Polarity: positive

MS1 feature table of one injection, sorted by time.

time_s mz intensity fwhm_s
1008 528.563 1.5e1 5
1008 596.617 4.3e1 12
1008 553.549 2.3e1 5
1008 103.959 2.2e1 3
1008 265.967 1.7e1 4
1008 558.496 1.6e1 5
1008 733.720 1.0e1 3
1008 107.971 6.1e0 5
1009 393.309 4.5e1 3
1009 632.616 4.3e1 15
1009 250.186 2.1e1 4
1009 598.525 1.5e1 5
1009 124.085 1.1e1 8
1009 501.406 8.1e0 2
1009 579.560 3.8e1 6
1009 577.546 3.2e1 5
1009 600.544 2.8e1 6
1009 541.124 2.1e1 5
1009 720.729 1.8e1 3
1009 658.502 1.0e1 4
1010 623.616 3.2e1 3
1010 512.520 2.7e1 4
1010 656.601 2.4e1 13
1010 557.479 1.4e1 3
1010 470.478 1.2e1 5
1010 339.355 1.0e1 6
1010 636.643 4.7e1 6
1010 616.580 4.3e1 4
1010 182.192 3.1e1 8
1010 111.021 2.2e1 7
1010 541.558 1.7e1 3
1010 171.146 1.7e1 4
1010 708.685 1.5e1 6
1011 634.619 4.6e1 9
1011 273.174 4.2e1 18
1011 564.542 3.9e1 4
1011 565.538 3.7e1 9
1011 638.652 3.4e1 4
1011 561.514 2.0e1 4
1011 103.954 1.7e1 3
1011 478.446 1.1e1 5
1011 726.718 9.1e0 5
1011 257.135 8.1e0 6
1011 103.085 7.1e0 5
1011 551.535 2.7e1 4
1011 480.453 1.5e1 8
1012 607.585 3.3e1 4
1012 642.570 2.7e1 5
1012 635.634 2.6e1 4
1012 560.527 2.3e1 4
1012 539.533 2.1e1 3
1012 519.469 1.4e1 8
1012 761.764 6.5e0 4
1012 568.578 4.6e1 3
1012 524.513 3.7e1 11
1012 616.572 3.4e1 5
1012 644.614 3.4e1 4
1012 577.553 3.0e1 5
1012 570.584 2.2e1 5
1012 717.705 1.8e1 5
1013 652.671 3.4e1 5
1013 537.514 3.0e1 6
1013 158.966 1.5e1 3
1013 129.990 1.5e1 8
1013 705.620 1.2e1 4
1013 449.376 1.1e1 6
1013 582.596 4.4e1 11
1013 650.653 4.2e1 5
1013 615.558 2.8e1 4
1013 633.618 2.4e1 5
1013 542.576 1.3e1 5
1013 671.628 1.3e1 4
1014 596.607 4.4e1 8
1014 664.672 4.4e1 4
1014 536.521 3.3e1 4
1014 623.652 1.7e1 5
1014 489.418 1.0e1 4
1014 660.640 3.9e1 11
1014 553.540 2.8e1 7
1014 521.477 2.3e1 8
1014 740.688 1.5e1 4
1015 577.539 3.2e1 9
1015 483.475 9.1e0 4
1015 690.684 3.2e1 5
1015 591.558 2.7e1 6
1015 584.601 2.3e1 3
1015 541.437 1.0e1 3
1016 642.588 2.4e1 4
1016 480.459 1.6e1 6
1016 436.345 1.5e1 5
1016 734.738 1.0e1 5
1016 562.536 3.5e1 5
1016 674.652 3.3e1 5
1016 555.464 1.6e1 10
1016 149.935 9.1e0 4
1017 624.639 4.3e1 2
1017 576.544 4.1e1 5
1017 636.645 4.1e1 4
1017 601.552 3.0e1 4
1017 149.027 2.0e1 8
1017 503.420 1.8e1 7
1017 229.148 1.3e1 5
1017 552.552 4.2e1 4
1017 550.530 3.7e1 7
1017 590.556 3.6e1 4
1017 643.595 2.0e1 5
1017 112.017 7.1e0 8
1018 618.593 4.7e1 10
1018 605.578 3.2e1 6
1018 593.589 2.9e1 6
1018 644.602 2.6e1 5
1018 447.357 7.1e0 5
1018 603.566 3.5e1 5
1018 582.598 3.3e1 3
1018 574.531 3.1e1 8
1018 443.345 1.4e1 4
1018 517.456 1.2e1 5
1019 193.163 2.4e1 3
1019 487.364 1.6e1 10
1019 399.313 1.6e1 4
1019 506.477 1.4e1 5
1019 730.729 1.3e1 4
1019 284.187 4.8e1 4
1019 339.892 4.5e1 3
1019 146.982 3.2e1 9
1019 340.680 2.3e1 4
1019 482.486 8.1e0 5
1020 303.309 2.6e1 3
1020 175.151 2.5e1 2
1020 626.555 2.1e1 4
1020 112.088 1.8e1 6
1020 360.325 4.6e1 4
1020 634.625 4.4e1 2
1020 533.465 1.3e1 5
1021 602.559 4.0e1 7
1021 569.598 1.5e1 5
1021 571.610 9.6e0 6
1021 545.476 2.1e1 4
1022 662.652 4.8e1 7
1022 124.093 1.3e1 8
1022 607.590 3.4e1 8
1022 570.478 2.8e1 2
1022 530.462 1.4e1 5
1022 516.445 1.2e1 3
1023 567.557 3.7e1 3
1023 547.498 3.2e1 3
1023 537.514 3.1e1 3
1023 605.567 3.1e1 4
1023 739.696 1.3e1 8
1023 474.407 6.1e0 3
1023 670.625 3.0e1 6
1023 519.474 2.8e1 3
1023 493.449 2.1e1 10
1024 621.619 3.0e1 6
1024 561.511 2.9e1 12
1024 525.513 2.2e1 3
1024 551.540 3.5e1 5
1024 559.503 3.1e1 7
1024 573.507 2.7e1 10
1024 585.500 2.6e1 4
1024 393.301 2.5e1 7
1024 643.573 2.3e1 4
1024 687.654 2.1e1 4
1024 129.991 1.5e1 11
1024 111.018 1.5e1 12
1024 105.956 1.5e1 12
1024 301.152 9.1e0 6
1025 649.630 4.8e1 14
1025 588.539 4.0e1 11
1025 526.543 3.7e1 3
1025 510.507 3.1e1 2
1025 226.958 2.8e1 6
1025 613.533 2.0e1 3
1025 724.691 1.8e1 3
1025 584.507 1.7e1 4
1025 546.500 3.1e1 5
1025 649.649 2.7e1 6
1025 506.479 2.0e1 4
1026 688.660 4.8e1 12
1026 637.641 3.8e1 5
1026 522.506 3.8e1 5
1026 547.486 3.3e1 5
1026 508.490 3.1e1 4
1026 629.572 2.9e1 10
1026 443.344 2.8e1 4
1026 682.628 2.7e1 5
1026 103.958 2.4e1 21
1026 708.722 2.4e1 5
1026 685.659 2.1e1 7
1026 507.470 1.9e1 3
1026 602.568 4.7e1 3
1026 560.507 3.5e1 4
1026 615.564 3.5e1 4
1026 413.267 3.4e1 4
1026 545.480 2.7e1 6
1026 504.454 1.4e1 4
1026 514.429 7.1e0 4
1027 536.519 4.7e1 10
1027 577.547 4.6e1 6
1027 631.589 4.1e1 7
